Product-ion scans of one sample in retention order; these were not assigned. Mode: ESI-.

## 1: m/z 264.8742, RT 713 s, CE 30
152.8931(100)

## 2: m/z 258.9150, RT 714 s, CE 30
102.9489(100)

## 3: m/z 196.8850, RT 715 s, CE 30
152.8951(100)

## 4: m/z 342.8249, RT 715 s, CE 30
208.8382(100)

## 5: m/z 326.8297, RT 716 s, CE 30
102.9478(99)
136.9091(100)

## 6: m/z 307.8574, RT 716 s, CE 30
129.8795(100)

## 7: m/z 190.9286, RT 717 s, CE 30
100.9325(65)
102.9479(100)

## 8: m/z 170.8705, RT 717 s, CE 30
125.8737(100)

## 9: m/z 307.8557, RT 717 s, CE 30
101.9398(44)
102.9484(37)
129.8803(84)
173.8717(100)

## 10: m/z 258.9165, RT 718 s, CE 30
102.9487(100)

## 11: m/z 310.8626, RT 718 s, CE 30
152.9035(100)

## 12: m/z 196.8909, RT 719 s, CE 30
152.8970(100)

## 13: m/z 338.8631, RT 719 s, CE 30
102.9489(100)

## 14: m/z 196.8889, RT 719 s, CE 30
152.8948(100)

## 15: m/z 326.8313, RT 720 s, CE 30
102.9489(80)
136.9090(100)

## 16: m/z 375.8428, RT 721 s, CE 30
173.8710(100)

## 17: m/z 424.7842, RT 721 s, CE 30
206.8509(100)

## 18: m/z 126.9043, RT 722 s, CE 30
126.9044(100)

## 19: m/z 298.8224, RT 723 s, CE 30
126.9044(87)
136.9098(68)
164.8497(100)

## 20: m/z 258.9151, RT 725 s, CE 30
102.9478(100)

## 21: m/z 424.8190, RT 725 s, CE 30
268.8545(100)

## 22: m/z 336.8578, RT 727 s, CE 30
102.9482(100)

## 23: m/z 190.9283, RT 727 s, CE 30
100.9333(63)
102.9481(100)

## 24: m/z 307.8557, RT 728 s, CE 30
129.8800(49)
173.8707(100)

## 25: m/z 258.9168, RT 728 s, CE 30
102.9493(100)

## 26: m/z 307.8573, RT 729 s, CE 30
129.8820(100)

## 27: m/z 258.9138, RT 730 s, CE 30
102.9483(100)

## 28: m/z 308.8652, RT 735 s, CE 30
102.9476(100)

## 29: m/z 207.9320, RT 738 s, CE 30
130.4784(100)

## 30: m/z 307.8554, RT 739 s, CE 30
101.9405(100)

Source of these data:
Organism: Ipomoea batatas
Acquired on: Shimadzu LCMS-9030
This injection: method: reversed-phase C18, negative mode, Shimadzu LCMS-9030 qTOF; strain: Jane; material: leaves; extract: 80% methanol; number: 1
Title: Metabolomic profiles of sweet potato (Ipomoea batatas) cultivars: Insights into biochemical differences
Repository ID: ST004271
